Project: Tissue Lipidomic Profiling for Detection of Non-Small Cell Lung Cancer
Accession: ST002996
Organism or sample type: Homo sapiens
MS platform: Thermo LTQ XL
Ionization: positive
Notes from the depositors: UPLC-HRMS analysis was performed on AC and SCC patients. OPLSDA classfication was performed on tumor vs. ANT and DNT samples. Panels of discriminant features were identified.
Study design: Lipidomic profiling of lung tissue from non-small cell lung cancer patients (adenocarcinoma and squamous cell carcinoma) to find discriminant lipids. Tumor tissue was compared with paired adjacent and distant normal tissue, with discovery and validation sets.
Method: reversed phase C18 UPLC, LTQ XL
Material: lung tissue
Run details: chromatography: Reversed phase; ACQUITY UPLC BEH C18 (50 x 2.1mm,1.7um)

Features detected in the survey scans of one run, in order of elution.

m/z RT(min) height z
948.7986 16.26 7.9e6 1
904.8302 16.26 4.1e6 1
601.5181 16.26 3.1e6 1
782.7214 16.29 2.3e7 1
130.1589 16.32 9.1e6 -
808.7369 16.35 6.0e7 1
878.8148 16.35 4.8e6 1
834.7525 16.37 5.0e7 1
924.7986 16.37 2.5e7 1
860.7683 16.37 1.7e7 1
950.8131 16.37 6.4e6 1
886.7835 16.37 5.3e6 1
369.3508 16.40 6.7e7 1
666.6168 16.40 4.4e7 1
796.7366 16.46 2.9e7 1
918.8461 16.46 7.6e6 1
892.8303 16.46 6.1e6 1
692.6312 16.46 3.3e6 1
874.7833 16.49 2.7e8 1
848.7680 16.49 1.2e8 1
900.7985 16.49 1.2e8 1
822.7523 16.49 7.9e7 1
944.8615 16.49 1.3e7 1
958.8769 16.49 1.2e7 1
879.7388 16.49 7.7e6 1
932.8611 16.49 6.2e6 1
100.0884 16.49 5.1e6 -
906.8457 16.49 5.1e6 1
970.8767 16.49 4.9e6 1
984.8928 16.49 4.1e6 1
905.7545 16.49 3.7e6 1
100.1999 16.49 3.1e6 -
853.7237 16.51 3.0e6 1
836.7681 16.60 4.3e7 1
810.7525 16.60 2.9e7 1
926.8139 16.60 1.4e7 1
952.8295 16.60 4.6e6 1
862.7839 16.62 2.5e7 1
888.7992 16.62 9.4e6 1
102.1280 16.65 3.4e8 -
876.7992 16.74 1.5e8 1
902.8145 16.74 7.3e7 1
946.8776 16.74 7.0e6 1
960.8929 16.74 6.5e6 1
920.8615 16.74 4.1e6 1
100.3124 16.74 3.3e6 -
850.7837 16.76 6.4e7 1
824.7653 16.76 1.9e7 1
881.7548 16.76 4.7e6 1
934.8771 16.76 3.9e6 1
928.8290 16.79 8.0e6 1
838.7805 16.85 9.5e6 1
864.7994 16.87 1.2e7 1
890.8151 16.87 7.1e6 1
102.1281 16.93 3.8e8 1
103.1312 16.93 2.8e7 -
904.8301 16.98 1.9e7 1
130.1590 16.98 1.1e7 -
930.8460 16.98 4.8e6 1
879.8184 17.01 7.8e6 1
102.1281 17.12 3.8e8 -
103.1313 17.29 3.0e7 -
102.1281 17.56 4.0e8 -
102.1281 17.73 4.1e8 1
